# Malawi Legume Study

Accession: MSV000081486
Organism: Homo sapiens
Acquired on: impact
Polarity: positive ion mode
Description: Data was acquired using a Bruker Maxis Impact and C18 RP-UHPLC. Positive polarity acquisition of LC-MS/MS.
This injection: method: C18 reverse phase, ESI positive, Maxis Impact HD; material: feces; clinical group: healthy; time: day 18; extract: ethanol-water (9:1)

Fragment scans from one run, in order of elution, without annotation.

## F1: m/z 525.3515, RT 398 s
           mz rel. int. [%]
---------------------------
       88.043            15
      106.049            14
      123.116            12
      142.023             9
      157.098            12
      169.035            10
      175.127            15
      177.115            10
      265.167            12
      308.302             8
      327.209            10
      341.307            55
      342.311            17
      407.243             9
      436.928             9
      509.414            12
      523.365            10
      525.353           100

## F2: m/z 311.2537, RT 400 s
           mz rel. int. [%]
---------------------------
       80.946             6
      111.114             9
      116.077             6
      123.083             5
      192.075             8
      199.004             6
      199.148             5
      200.024             7
      235.168             5
      238.108             6
      271.164             6
      273.023             5
      290.772             8
      294.023             8
      308.897             6
      309.126             6
      309.724             7
      311.256           100

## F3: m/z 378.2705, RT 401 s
           mz rel. int. [%]
---------------------------
       89.066            57
       90.060            43
      118.993            39
      121.057            68
      132.987            55
      150.067            66
      150.994            68
      168.030            52
      169.033            52
      179.116            55
      195.126           100
      196.126            43
      219.064            43
      327.103            68
      355.002            61
      358.247            50
      358.318            50
      376.317            95

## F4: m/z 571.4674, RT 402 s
           mz rel. int. [%]
---------------------------
       89.059            33
      120.964            22
      133.087            19
      139.011            15
      155.010            16
      177.110            26
      271.262            14
      300.299            13
      313.205            13
      328.215            13
      341.037            15
      369.350            16
      371.230           100
      372.244            24
      393.242            20
      483.251            13
      554.424            17
      568.567            17

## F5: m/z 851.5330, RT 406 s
           mz rel. int. [%]
---------------------------
       87.045            10
      262.891             7
      329.874             7
      377.271             9
      452.210             7
      463.279             6
      495.261             6
      531.444             6
      552.550             7
      647.479             7
      656.867             7
      701.478             6
      741.439             6
      743.507             6
      805.501            10
      847.594            11
      849.573            13
      851.538           100

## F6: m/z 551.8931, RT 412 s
           mz rel. int. [%]
---------------------------
      117.090            61
      149.134            33
      175.132           100
      180.108            37
      186.127            64
      215.148            31
      216.100            33
      223.130            42
      233.175            65
      271.322            35
      302.199            31
      386.890            31
      440.915            33
      461.267            40
      461.510            40
      506.030            35
      531.071            37
      536.337            39

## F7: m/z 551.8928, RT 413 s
           mz rel. int. [%]
---------------------------
      117.091           100
      157.097            36
      175.131            46
      179.062            39
      186.122            49
      198.024            35
      233.157            32
      234.175            33
      273.081            33
      298.916            46
      391.266            39
      417.342            35
      429.294            33
      475.994            59
      505.346            36
      526.042            35
      534.338            35
      546.564            38

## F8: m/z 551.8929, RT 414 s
           mz rel. int. [%]
---------------------------
      117.090            96
      131.072            54
      153.033            48
      157.105            74
      175.133           100
      186.129            48
      231.095            52
      234.108            50
      234.173            67
      309.230            48
      371.000            50
      389.113            48
      390.200            61
      427.262            67
      529.028            54
      545.274            57
      548.358            59
      549.295            65

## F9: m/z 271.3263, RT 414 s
           mz rel. int. [%]
---------------------------
       85.103            57
       86.103            21
      134.988            25
      139.107            20
      148.086            31
      149.071            18
      149.094            40
      172.095            32
      190.095            20
      192.160            48
      230.143           100
      231.124            20
      233.029            22
      234.211            18
      252.237            31
      256.280            37

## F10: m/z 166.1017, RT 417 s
           mz rel. int. [%]
---------------------------
      102.964             3
      107.061             4
      124.087            59
      125.079            15
      125.978             4
      143.003             4
      148.089             3
      149.090             4
      151.000             4
      166.099           100

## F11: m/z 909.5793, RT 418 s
           mz rel. int. [%]
---------------------------
       87.043             6
      341.202             4
      428.262             6
      477.240             4
      484.262             6
      517.324             5
      599.020             5
      631.387             4
      692.428             5
      701.088             4
      799.371             4
      817.578             7
      863.565            12
      864.565             4
      891.575             5
      905.558             5
      907.629             5
      909.578           100

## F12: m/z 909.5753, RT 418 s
           mz rel. int. [%]
---------------------------
       87.044            17
      117.090             6
      140.073             9
      158.994             5
      298.164             5
      319.072             8
      330.023             5
      454.929             6
      718.054             7
      770.568             6
      778.709             7
      816.062             6
      863.580            13
      885.380             6
      905.629             6
      906.621             6
      907.626             6
      909.574           100

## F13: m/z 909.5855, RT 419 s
           mz rel. int. [%]
---------------------------
       87.044            14
      203.132             8
      212.152             6
      235.966             7
      312.858             5
      376.008             6
      423.073             7
      445.961             5
      473.284             6
      519.273            10
      681.464             6
      753.469             7
      755.984             8
      785.261             6
      844.047             5
      863.577             6
      906.636             9
      909.578           100

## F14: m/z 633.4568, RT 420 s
           mz rel. int. [%]
---------------------------
      169.041             8
      182.120             7
      189.015             7
      236.241             7
      236.988             8
      264.271             7
      285.251             8
      326.026             9
      337.126             7
      418.932             6
      463.287             6
      491.972             8
      494.487            10
      626.857             7
      631.116             7
      631.391            11
      631.888            10
      633.462           100

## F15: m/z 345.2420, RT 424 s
           mz rel. int. [%]
---------------------------
       86.108            10
      145.044            12
      153.089             9
      163.074            11
      202.056             6
      240.237             5
      251.162             6
      264.269             5
      307.163             6
      313.270             7
      317.205             6
      320.838             7
      324.243            10
      327.270             6
      345.243           100

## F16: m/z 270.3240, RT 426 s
           mz rel. int. [%]
---------------------------
       82.944            68
      137.061            64
      147.016            64
      153.126            64
      156.140            75
      204.944           100
      221.029            75
      229.216            86
      230.143            79
      246.030            75
      246.134            61
      256.990            64
      257.109            57
      265.253            79

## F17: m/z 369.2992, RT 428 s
           mz rel. int. [%]
---------------------------
      117.069             6
      129.059             7
      147.014             7
      179.104             6
      191.105            10
      221.116             6
      264.267             7
      282.029             5
      325.326             6
      360.027             7
      367.263             5
      369.296           100

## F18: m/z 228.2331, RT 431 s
           mz rel. int. [%]
---------------------------
       84.080             5
       97.101             4
      131.000             3
      139.094             4
      161.986             5
      189.129             4
      211.229             5
      228.235           100

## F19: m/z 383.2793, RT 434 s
           mz rel. int. [%]
---------------------------
      103.055             9
      115.084             9
      128.104             8
      137.056             8
      175.120             8
      181.159             9
      197.114             7
      204.119             7
      277.107             7
      289.210             6
      298.833             6
      299.005             7
      302.969             6
      317.076             8
      318.251            13
      325.149             7
      325.214            10
      383.274           100

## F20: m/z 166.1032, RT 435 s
           mz rel. int. [%]
---------------------------
       83.060             8
       84.949             8
      107.066            11
      121.070             9
      121.970             6
      124.022            12
      124.088           100
      125.080            21
      150.075             6

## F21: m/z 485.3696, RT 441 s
           mz rel. int. [%]
---------------------------
       99.046            33
      145.125            25
      158.961            28
      208.142            35
      209.137            24
      216.927            23
      283.091            37
      313.279            54
      314.296            29
      338.078            29
      425.224            28
      433.831            26
      434.339            24
      443.248            45
      482.277            25
      482.412            36
      483.398            28
      485.364           100

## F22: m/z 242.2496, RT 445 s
           mz rel. int. [%]
---------------------------
      121.091            12
      163.072            12
      172.980             9
      185.020             7
      195.983            12
      203.129             7
      207.141            13
      242.253           100

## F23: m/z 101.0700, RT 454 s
           mz rel. int. [%]
---------------------------
       98.005            10
      101.070           100

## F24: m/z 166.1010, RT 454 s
           mz rel. int. [%]
---------------------------
       82.025             4
       84.042             5
      107.061             5
      109.069             4
      110.084             5
      124.088            96
      125.073             5
      138.103             3
      150.053             5
      151.011             6
      166.100           100

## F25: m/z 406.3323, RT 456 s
           mz rel. int. [%]
---------------------------
      172.969             4
      184.072             6
      195.124             4
      220.868             4
      231.040             5
      259.982             4
      261.189             5
      264.282            10
      337.076             4
      339.225             6
      349.280            11
      360.329            11
      361.342             6
      365.085             4
      404.201             5
      404.330             6
      404.392             5
      406.330           100

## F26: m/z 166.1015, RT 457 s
           mz rel. int. [%]
---------------------------
       81.044             5
      107.060            13
      124.087            75
      125.081            17
      126.095             4
      148.086             8
      166.099           100

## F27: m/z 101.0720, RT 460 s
           mz rel. int. [%]
---------------------------
      100.074             9
      100.111            29
      101.052            14
      101.072           100
      101.114             7

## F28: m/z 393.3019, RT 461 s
           mz rel. int. [%]
---------------------------
      101.059             6
      162.915             9
      170.059             8
      184.072             8
      195.117             5
      225.116             7
      254.970             7
      264.906             6
      287.978             6
      327.228             6
      331.211             7
      342.806             6
      349.199            18
      357.074            10
      385.150             6
      391.201            21
      391.316             6
      393.301           100

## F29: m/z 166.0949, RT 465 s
           mz rel. int. [%]
---------------------------
       82.024             5
       83.061            15
       84.044             5
      109.085             8
      122.068             5
      124.088           100
      125.050             4
      125.073            18
      148.089            11
      150.065             4
      151.010             5

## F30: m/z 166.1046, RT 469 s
           mz rel. int. [%]
---------------------------
       80.950             4
       84.032             5
      107.060             5
      109.076             4
      120.082             5
      121.082             4
      123.915             4
      124.087           100
      125.073            13
      148.088             7
      150.068             5

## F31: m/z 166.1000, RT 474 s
           mz rel. int. [%]
---------------------------
       83.061             8
       84.044             3
      107.058             3
      117.061             3
      123.092             3
      124.088            76
      125.089             5
      126.071             4
      128.915             5
      137.099             5
      148.087             3
      149.087             3
      166.101           100

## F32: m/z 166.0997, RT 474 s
           mz rel. int. [%]
---------------------------
       83.058             4
      107.064             3
      110.065             2
      124.088            59
      125.085            12
      126.096             2
      135.091             3
      148.085            10
      166.099           100

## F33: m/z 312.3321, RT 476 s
           mz rel. int. [%]
---------------------------
       85.072             2
       88.074             3
      149.059             3
      167.014             2
      171.084             3
      173.096             3
      181.092             3
      186.847             4
      205.891             3
      211.137             4
      237.119             2
      270.247             2
      270.281            14
      272.174             4
      279.205             3
      296.136             3
      310.226             3
      312.331           100

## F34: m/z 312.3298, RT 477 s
           mz rel. int. [%]
---------------------------
       88.077             4
      107.965             2
      125.136             3
      149.059             4
      169.123             2
      181.083             2
      191.099             2
      211.866             2
      214.880             2
      236.029             3
      254.054             4
      254.106             3
      255.136             3
      256.012             3
      260.847             2
      270.286            12
      272.280             2
      312.329           100

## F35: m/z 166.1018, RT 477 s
           mz rel. int. [%]
---------------------------
       82.046             3
       83.062             8
       84.046             8
      124.047             4
      124.087            95
      125.078             6
      126.063             3
      148.086             3
      149.086            10
      149.107             3
      166.100           100

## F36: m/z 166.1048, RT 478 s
           mz rel. int. [%]
---------------------------
       81.045             9
      124.088           100
      125.076            13
      125.087            14
      126.105             7
      139.930             9
      148.083            18
      151.055             5

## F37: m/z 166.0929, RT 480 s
           mz rel. int. [%]
---------------------------
       81.044             3
      123.078             4
      124.088           100
      125.075            12
      125.099             4
      125.967             4
      148.087             8

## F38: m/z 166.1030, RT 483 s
           mz rel. int. [%]
---------------------------
      107.044             4
      124.088            84
      125.074            11
      139.147             5
      149.082             5
      150.072             4
      150.985             3
      151.015             5
      166.100           100

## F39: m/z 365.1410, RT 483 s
           mz rel. int. [%]
---------------------------
       90.976            13
      125.093             6
      158.967             7
      165.056             6
      165.110             8
      181.080             7
      189.097             7
      203.027             7
      210.108             8
      212.984             9
      221.115            11
      247.132             6
      291.126             9
      303.198             8
      363.174            10
      363.216             7
      363.330             6
      365.143           100

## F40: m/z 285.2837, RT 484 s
           mz rel. int. [%]
---------------------------
       83.084             6
       89.052             7
       89.060             8
       90.978             7
       95.083             9
      100.107             7
      103.075             7
      111.084            10
      113.062             6
      125.096             7
      137.090             8
      149.094             8
      149.140            11
      209.195            10
      226.135            10
      231.873             7
      243.135            10
      285.285           100

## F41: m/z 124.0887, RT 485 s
           mz rel. int. [%]
---------------------------
      123.054             1
      123.093            10
      124.042             1
      124.088           100

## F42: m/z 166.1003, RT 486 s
           mz rel. int. [%]
---------------------------
       83.062             4
      123.087             2
      123.881             3
      124.053             2
      124.088            73
      125.074             3
      125.090             4
      148.088             6
      166.099           100

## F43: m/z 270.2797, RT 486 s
           mz rel. int. [%]
---------------------------
      101.057             3
      135.087             3
      144.141             3
      148.091             4
      178.134             2
      180.015             3
      184.897             3
      194.078             3
      213.117             5
      229.102             2
      229.163             3
      230.143             8
      231.150             5
      251.974             2
      270.282           100

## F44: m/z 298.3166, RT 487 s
           mz rel. int. [%]
---------------------------
       90.979             3
      136.095             3
      137.025             3
      139.070             4
      147.058             4
      160.903             3
      162.998             4
      184.894            12
      187.000             3
      193.045             4
      200.122             4
      201.109             5
      229.163             4
      253.002             3
      253.935             4
      255.148             4
      275.229             4
      298.314           100

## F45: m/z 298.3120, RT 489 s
           mz rel. int. [%]
---------------------------
       80.949             5
       90.977             5
      108.117             6
      116.109             6
      116.985             6
      184.892            12
      190.185             8
      230.973             5
      251.985             4
      252.890             5
      254.142             4
      255.139             6
      256.130             4
      258.257             6
      279.256             5
      282.285             5
      296.149             6
      298.314           100

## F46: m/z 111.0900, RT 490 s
           mz rel. int. [%]
---------------------------
       88.004            27
       97.009            99
       98.010            19
      106.016           100
      107.007            26
      111.092            69

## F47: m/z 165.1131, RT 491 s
           mz rel. int. [%]
---------------------------
       80.949             7
       83.059            14
      106.060             8
      115.970             9
      123.091            28
      124.087           100
      125.091             8
      139.116            15
      147.065            10
      148.090            34
      149.076             8
      149.094            11
      165.113            83

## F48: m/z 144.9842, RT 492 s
           mz rel. int. [%]
---------------------------
       85.036             9
      104.046             5
      119.974             5
      121.966           100
      122.966             9
      131.964             4
      131.977             5
      144.984            14

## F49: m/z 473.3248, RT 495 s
           mz rel. int. [%]
---------------------------
      147.016             5
      171.018             5
      229.106             8
      249.072            50
      266.132             5
      305.137            40
      313.280             5
      333.127             5
      361.128             9
      361.197           100
      362.196            27
      417.218             9
      417.262            77
      418.267            13
      419.247             6
      471.275             5
      471.337            15
      473.322            69

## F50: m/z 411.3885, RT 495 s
           mz rel. int. [%]
---------------------------
       82.943             6
      109.103           100
      110.102             7
      121.103             8
      123.045             8
      127.116            23
      165.167            10
      179.074             9
      181.086             5
      184.870             7
      201.073            10
      236.068            10
      237.102             6
      283.830             5
      327.886             7
      344.739             6
      396.333             6
      409.357             6

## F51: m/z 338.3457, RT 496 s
           mz rel. int. [%]
---------------------------
       81.068             6
       86.060             8
       97.066             5
       97.101             9
      107.089             7
      114.093            11
      128.104             4
      149.131             5
      163.156             6
      170.156             5
      177.168            10
      184.892             4
      223.020             5
      282.282             6
      303.303             6
      321.317            10
      336.205             6
      338.345           100

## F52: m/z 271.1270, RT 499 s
           mz rel. int. [%]
---------------------------
      101.060            51
      148.089            49
      168.039            75
      184.891            37
      189.106            45
      204.007            45
      212.194            33
      213.117            55
      214.058            35
      230.146           100
      231.137            35
      254.254            49

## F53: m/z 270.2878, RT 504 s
           mz rel. int. [%]
---------------------------
       81.071             6
      107.086             4
      113.062             4
      126.031             5
      148.091            10
      158.160             5
      181.078             5
      184.085             6
      200.939             4
      210.127             8
      230.145            14
      231.131             4
      254.248             7
      270.285           100

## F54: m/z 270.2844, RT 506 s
           mz rel. int. [%]
---------------------------
       82.946             4
      147.071             7
      148.088             6
      168.045             6
      174.951             6
      212.104            10
      228.129             4
      230.141            16
      250.931             9
      251.141             9
      270.286           100

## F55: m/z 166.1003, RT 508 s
           mz rel. int. [%]
---------------------------
       81.042             3
       85.039             2
       98.918             2
      107.048             2
      108.061             2
      124.089            65
      125.078            11
      125.088            11
      126.092             3
      148.082             4
      166.101           100

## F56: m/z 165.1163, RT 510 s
           mz rel. int. [%]
---------------------------
       85.043             7
       85.070            12
      106.063             8
      107.061            14
      121.003            11
      121.086             7
      124.087           100
      125.071            15
      125.091            14
      148.090             8
      148.142             4
      165.115            76

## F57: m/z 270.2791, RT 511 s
           mz rel. int. [%]
---------------------------
      151.113             3
      168.036             4
      172.084             5
      195.176             3
      211.030             4
      230.136             3
      231.124             3
      231.141             4
      235.140             4
      251.963             4
      254.123             4
      270.280           100

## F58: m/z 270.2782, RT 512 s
           mz rel. int. [%]
---------------------------
       85.064             6
      148.089             4
      172.085             6
      230.142            22
      231.135            12
      252.109             5
      270.279           100

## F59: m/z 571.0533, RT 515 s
           mz rel. int. [%]
---------------------------
       81.030            15
      104.007            12
      115.075            10
      117.090            24
      121.093             9
      133.100            10
      157.096            12
      169.035             9
      197.073             9
      202.936             8
      247.785            12
      267.176            11
      276.934            10
      302.214            10
      305.154             9
      554.507             9
      568.163             9
      571.056           100

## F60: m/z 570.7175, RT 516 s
           mz rel. int. [%]
---------------------------
       81.031            18
       87.046            17
      125.980            11
      157.087             9
      162.905            13
      169.036            14
      174.941             8
      186.122             9
      195.108             8
      211.040            10
      215.143            10
      229.145             8
      374.233            10
      505.330            15
      568.383            11
      568.565            11
      568.588            14
      570.720           100
